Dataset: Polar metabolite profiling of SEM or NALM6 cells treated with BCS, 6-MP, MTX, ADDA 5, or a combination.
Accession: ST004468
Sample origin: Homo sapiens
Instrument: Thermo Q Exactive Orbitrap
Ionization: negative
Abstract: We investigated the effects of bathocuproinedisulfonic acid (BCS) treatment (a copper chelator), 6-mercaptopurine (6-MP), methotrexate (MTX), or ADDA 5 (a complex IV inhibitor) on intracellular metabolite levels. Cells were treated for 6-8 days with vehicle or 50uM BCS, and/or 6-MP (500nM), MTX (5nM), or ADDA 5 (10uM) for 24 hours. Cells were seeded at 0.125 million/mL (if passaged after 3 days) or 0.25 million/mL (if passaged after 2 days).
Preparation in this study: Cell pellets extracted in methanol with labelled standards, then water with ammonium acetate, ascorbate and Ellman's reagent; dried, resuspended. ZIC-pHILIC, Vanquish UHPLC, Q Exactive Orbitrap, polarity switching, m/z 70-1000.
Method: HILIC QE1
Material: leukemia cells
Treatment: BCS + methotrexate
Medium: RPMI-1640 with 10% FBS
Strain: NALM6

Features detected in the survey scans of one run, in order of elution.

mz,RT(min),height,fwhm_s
764.971,2.62,2.8e6,6
591.159,2.62,2.7e6,3
306.020,2.62,2.6e6,3
255.233,2.62,2.5e6,4
422.997,2.62,2.3e6,3
522.084,2.62,2.2e6,3
490.883,2.62,2.2e6,3
620.042,2.62,2.1e6,3
185.003,2.62,2.1e6,6
380.057,2.62,1.7e6,3
284.024,2.62,1.6e6,3
449.013,2.62,1.6e6,3
309.019,2.62,1.5e6,3
165.031,2.62,1.3e6,31
205.062,2.62,1.3e6,10
235.073,2.62,1.2e6,3
265.029,2.62,1.2e6,4
353.100,2.62,1.2e6,3
392.987,2.62,1.2e6,3
378.041,2.62,1.2e6,3
184.961,2.62,1.2e6,5
293.176,2.62,1.1e6,9
338.100,2.62,1.1e6,3
250.018,2.62,1.1e6,4
290.061,2.62,1.1e6,3
274.003,2.62,1.1e6,3
219.078,2.62,1.1e6,11
217.062,2.62,1.0e6,8
577.089,2.62,1.0e6,3
222.982,2.62,9.8e5,3
416.096,2.62,9.1e5,3
151.981,2.62,8.8e5,5
293.079,2.62,8.7e5,3
229.959,2.62,8.6e5,4
398.970,2.62,8.2e5,3
302.061,2.62,8.1e5,3
216.993,2.62,8.1e5,11
260.050,2.62,8.1e5,3
552.094,2.62,8.1e5,3
99.009,2.62,7.5e5,164
76.970,2.62,7.1e5,16
190.055,2.62,6.7e5,10
195.041,2.62,6.6e5,10
211.098,2.62,6.5e5,10
210.041,2.62,6.3e5,26
275.068,2.62,6.3e5,3
150.002,2.62,6.1e5,10
195.030,2.62,6.1e5,6
323.089,2.62,6.0e5,4
232.988,2.62,6.0e5,3
182.046,2.62,5.9e5,8
350.009,2.62,5.9e5,4
101.061,2.62,5.8e5,11
137.025,2.62,5.7e5,29
236.068,2.62,5.5e5,4
461.042,2.62,5.5e5,5
213.964,2.62,5.5e5,10
662.982,2.62,5.4e5,3
107.991,2.62,5.4e5,5
81.046,2.62,5.4e5,18
225.052,2.62,5.2e5,3
175.051,2.62,5.1e5,10
149.072,2.62,5.0e5,10
548.063,2.62,5.0e5,4
137.072,2.62,4.7e5,11
151.040,2.62,4.7e5,10
233.057,2.62,4.6e5,3
403.964,2.62,4.5e5,4
393.041,2.62,4.5e5,3
245.057,2.62,4.5e5,3
172.025,2.62,4.4e5,11
125.007,2.62,4.3e5,10
307.989,2.62,4.3e5,3
476.078,2.62,4.3e5,3
415.007,2.62,4.3e5,3
164.059,2.67,1.1e6,8
413.943,2.70,7.0e6,8
337.992,2.70,5.1e6,5
290.991,2.70,4.1e6,5
237.052,2.70,3.1e6,4
148.994,2.70,3.0e6,10
259.031,2.70,2.5e6,6
272.050,2.70,2.4e6,6
410.961,2.70,2.4e6,5
265.029,2.70,2.3e6,8
392.987,2.70,2.3e6,16
306.020,2.70,1.7e6,5
295.040,2.70,1.6e6,10
407.002,2.70,1.5e6,5
426.953,2.70,1.5e6,7
266.013,2.70,1.4e6,8
222.982,2.70,1.3e6,5
379.007,2.70,1.3e6,9
293.176,2.70,1.0e6,11
253.047,2.70,8.3e5,12
350.046,2.70,8.0e5,7
242.177,2.70,7.0e5,16
378.041,2.70,6.3e5,6
605.972,2.70,5.2e5,6
223.036,2.70,4.2e5,5
178.992,2.72,7.1e6,6
110.991,2.72,5.9e6,6
209.057,2.72,3.6e6,16
310.003,2.72,3.5e6,6
121.030,2.72,3.2e6,18
193.008,2.72,3.0e6,34
135.030,2.72,2.6e6,39
179.046,2.72,2.5e6,18
255.233,2.72,2.2e6,6
164.989,2.72,1.8e6,21
126.012,2.72,1.8e6,6
309.019,2.72,1.5e6,6
136.040,2.72,1.4e6,32
91.022,2.72,1.4e6,5
820.573,2.72,1.3e6,11
261.937,2.72,1.3e6,6
468.019,2.72,1.3e6,10
522.084,2.72,1.2e6,6
766.541,2.72,1.2e6,10
175.025,2.72,1.2e6,16
210.023,2.72,1.1e6,13
352.992,2.72,1.1e6,8
191.046,2.72,8.7e5,18
183.013,2.72,6.6e5,23
183.984,2.72,6.6e5,16
126.020,2.72,5.8e5,32
152.035,2.72,5.8e5,39
163.077,2.72,5.6e5,16
226.036,2.72,5.6e5,4
101.025,2.72,5.4e5,61
692.993,2.72,5.2e5,6
113.025,2.72,5.2e5,6
199.961,2.72,4.9e5,13
166.051,2.72,4.5e5,10
164.055,2.72,4.5e5,18
722.515,2.75,4.7e5,6
366.970,2.80,3.7e6,15
354.030,2.80,6.8e5,6
106.041,2.80,6.1e5,31
181.062,2.83,3.4e6,16
73.017,2.83,1.8e6,6
76.988,2.83,1.2e6,6
103.004,2.83,7.2e5,6
168.966,2.89,9.6e5,10
233.972,2.89,6.5e5,6
96.960,2.89,4.8e5,8
274.985,2.91,6.6e6,3
153.067,2.91,5.7e6,5
199.983,2.91,5.4e6,18
82.996,2.91,5.0e6,5
289.954,2.91,4.5e6,3
152.971,2.91,4.4e6,10
167.989,2.91,4.2e6,18
200.956,2.91,2.8e6,8
112.987,2.91,2.7e6,5
294.961,2.91,2.7e6,5
291.957,2.91,2.6e6,5
155.976,2.91,2.6e6,6
151.964,2.91,2.5e6,8
155.967,2.91,2.2e6,8
135.986,2.91,2.2e6,8
150.986,2.91,2.1e6,5
113.960,2.91,1.9e6,6
380.057,2.91,1.8e6,10
111.009,2.91,1.6e6,10
185.969,2.91,1.6e6,10
237.052,2.91,1.5e6,6
230.947,2.91,1.4e6,5
141.955,2.91,1.4e6,8
92.014,2.91,1.4e6,5
128.964,2.91,1.4e6,8
353.050,2.91,1.4e6,5
151.981,2.91,1.3e6,5
154.985,2.91,1.3e6,5
139.989,2.91,1.3e6,5
144.030,2.91,1.2e6,6
181.992,2.91,1.1e6,8
260.923,2.91,1.1e6,6
322.981,2.91,1.1e6,14
95.014,2.91,1.1e6,6
199.948,2.91,1.1e6,6
164.018,2.91,1.0e6,5
123.986,2.91,1.0e6,8
83.014,2.91,1.0e6,5
854.883,2.91,1.0e6,6
123.994,2.91,9.7e5,5
127.972,2.91,9.5e5,5
177.997,2.91,9.4e5,16
183.078,2.91,9.3e5,6
211.073,2.91,9.2e5,14
126.986,2.91,8.9e5,8
140.982,2.91,8.7e5,5
197.997,2.91,8.3e5,5
212.965,2.91,8.0e5,5
84.975,2.91,7.9e5,6
156.966,2.91,7.4e5,5
111.986,2.91,7.3e5,5
199.991,2.91,7.2e5,21
151.994,2.91,7.0e5,14
276.981,2.91,6.9e5,3
169.988,2.91,6.8e5,8
441.079,2.91,6.6e5,11
198.986,2.91,6.6e5,16
302.967,2.91,6.4e5,4
170.009,2.91,6.0e5,8
167.005,2.91,5.9e5,16
116.964,2.91,5.7e5,6
84.009,2.91,5.7e5,8
187.948,2.91,5.6e5,8
143.958,2.91,5.4e5,8
76.970,2.91,5.4e5,8
448.920,2.91,5.1e5,11
383.951,2.91,5.0e5,12
111.990,2.91,5.0e5,5
137.978,2.91,5.0e5,8
184.062,2.91,4.8e5,10
301.996,2.91,4.4e5,4
140.989,2.91,4.3e5,6
222.982,2.91,4.3e5,5
216.933,2.91,4.3e5,8
460.905,2.98,6.9e6,5
378.988,2.98,5.0e6,5
381.971,2.98,4.9e6,6
321.985,2.98,2.1e6,8
442.933,2.98,1.8e6,6
430.928,2.98,1.8e6,6
468.018,2.98,7.9e5,6
398.968,2.98,5.2e5,6
395.000,2.98,5.1e5,6
277.996,2.98,4.8e5,8
229.959,2.99,4.7e6,6
154.981,2.99,2.2e6,10
261.959,2.99,1.2e6,6
233.972,2.99,4.2e5,5
114.968,3.02,6.6e6,8
303.975,3.02,6.5e6,4
289.954,3.02,4.5e6,5
232.974,3.02,4.1e6,6
276.988,3.02,3.9e6,5
233.982,3.02,3.4e6,4
156.959,3.02,3.2e6,8
260.988,3.02,3.2e6,5
291.957,3.02,3.1e6,5
153.007,3.02,3.1e6,6
140.982,3.02,3.0e6,6
261.981,3.02,3.0e6,4
155.993,3.02,2.6e6,8
106.996,3.02,2.4e6,18
185.969,3.02,1.9e6,6
108.975,3.02,1.5e6,6
203.995,3.02,1.2e6,6
170.995,3.02,1.2e6,6
490.954,3.02,1.2e6,5
436.046,3.02,1.1e6,5
333.043,3.02,9.3e5,4
370.036,3.02,8.2e5,5
185.987,3.02,7.7e5,8
416.948,3.02,6.7e5,5
302.967,3.02,6.5e5,5
443.096,3.02,6.4e5,5
287.998,3.02,6.3e5,4
124.987,3.02,5.7e5,6
291.950,3.02,5.4e5,5
430.941,3.02,5.2e5,5
256.974,3.02,5.0e5,5
293.953,3.02,4.5e5,5
228.997,3.02,4.5e5,5
335.947,3.02,4.3e5,5
278.984,3.02,4.3e5,5
255.063,3.05,1.7e6,5
340.014,3.05,6.8e5,10
276.988,3.07,5.5e6,3
138.002,3.07,3.6e6,5
257.968,3.07,3.6e6,4
245.981,3.07,3.0e6,3
242.982,3.07,2.3e6,4
227.005,3.07,2.1e6,4
103.004,3.07,1.6e6,10
230.982,3.07,1.5e6,5
244.974,3.07,1.3e6,4
172.023,3.07,1.3e6,6
167.005,3.07,1.1e6,6
74.025,3.07,6.8e5,6
115.004,3.10,1.1e6,13
106.996,3.15,2.9e6,5
460.905,3.15,2.0e6,7
289.954,3.18,6.5e6,13
135.056,3.18,6.1e6,10
150.986,3.18,4.0e6,8
378.988,3.18,3.1e6,8
141.955,3.18,2.5e6,8
302.967,3.18,2.0e6,6
211.073,3.18,2.0e6,6
138.980,3.18,1.9e6,5
80.965,3.18,1.7e6,6
257.869,3.18,1.7e6,5
217.982,3.18,1.4e6,8
229.954,3.18,1.4e6,5
261.991,3.18,1.3e6,6
170.980,3.18,1.2e6,8
151.964,3.18,1.2e6,6
178.992,3.18,1.2e6,8
91.727,3.18,1.2e6,10
255.234,3.18,9.6e5,8
87.009,3.18,9.2e5,8
153.993,3.20,5.0e6,10
167.989,3.20,4.5e6,11
186.957,3.20,4.2e6,8
291.957,3.20,4.1e6,8
153.007,3.20,4.1e6,16
164.018,3.20,3.9e6,8
151.051,3.20,3.6e6,10
200.956,3.20,3.6e6,8
294.961,3.20,2.9e6,13
123.994,3.20,2.8e6,8
258.092,3.20,2.6e6,6
226.009,3.20,2.4e6,13
212.018,3.20,2.1e6,8
92.014,3.20,2.0e6,8
290.980,3.20,1.9e6,13
261.959,3.20,1.8e6,8
174.002,3.20,1.8e6,8
333.043,3.20,1.4e6,8
139.981,3.20,1.4e6,8
109.983,3.20,1.3e6,6
436.046,3.20,1.2e6,8
380.986,3.20,1.1e6,14
174.015,3.20,1.0e6,6
199.991,3.20,9.9e5,8
287.997,3.20,9.3e5,6
305.979,3.20,7.2e5,6
302.015,3.20,5.0e5,6
167.005,3.23,5.0e6,8
154.981,3.23,4.5e6,10
261.975,3.23,3.7e6,9
335.017,3.23,3.6e6,5
108.975,3.23,2.9e6,10
138.968,3.23,2.8e6,8
123.015,3.23,2.4e6,8
120.999,3.23,2.2e6,8
367.006,3.23,1.9e6,7
154.015,3.23,1.8e6,17
184.023,3.23,1.7e6,8
229.016,3.23,1.7e6,6
232.986,3.23,1.7e6,8
259.970,3.23,1.5e6,8
185.987,3.23,1.4e6,8
140.989,3.23,9.8e5,8
367.971,3.25,1.8e6,14
151.981,3.26,7.1e6,24
185.969,3.26,6.6e6,8
812.921,3.26,5.9e6,10
87.885,3.26,5.9e6,13
382.948,3.26,5.5e6,4
155.976,3.26,5.2e6,8
429.936,3.26,5.1e6,3
87.883,3.26,4.8e6,13
261.966,3.26,4.6e6,5
277.944,3.26,4.1e6,11
260.969,3.26,3.8e6,13
206.990,3.26,3.8e6,6
258.008,3.26,3.7e6,7
94.981,3.26,3.5e6,8
98.743,3.26,3.5e6,8
214.987,3.26,3.2e6,8
232.993,3.26,3.1e6,12
416.947,3.26,3.0e6,8
177.979,3.26,2.7e6,8
234.985,3.26,2.7e6,11
134.007,3.26,2.7e6,8
123.986,3.26,2.6e6,8
124.987,3.26,2.4e6,8
627.945,3.26,2.2e6,2
92.998,3.26,1.9e6,8
113.960,3.26,1.9e6,8
153.989,3.26,1.9e6,8
241.974,3.26,1.8e6,7
95.014,3.26,1.8e6,8
353.975,3.26,1.7e6,3
78.906,3.26,1.5e6,8
430.928,3.26,1.2e6,8
275.014,3.26,1.1e6,13
476.956,3.26,8.8e5,8
242.005,3.26,7.6e5,7
492.933,3.28,3.1e6,13
460.961,3.28,1.5e6,8
643.942,3.28,9.9e5,25
228.997,3.28,4.7e6,12
411.964,3.28,1.6e6,8
201.997,3.28,1.1e6,6
257.960,3.34,5.8e6,7
261.974,3.34,4.5e6,5
394.923,3.34,2.2e6,14
108.022,3.34,8.3e5,8
92.998,3.36,1.8e6,6
339.084,3.38,5.7e5,10
153.991,3.39,3.8e6,6
306.967,3.42,5.6e6,5
277.996,3.42,5.5e6,5
321.985,3.42,4.7e6,5
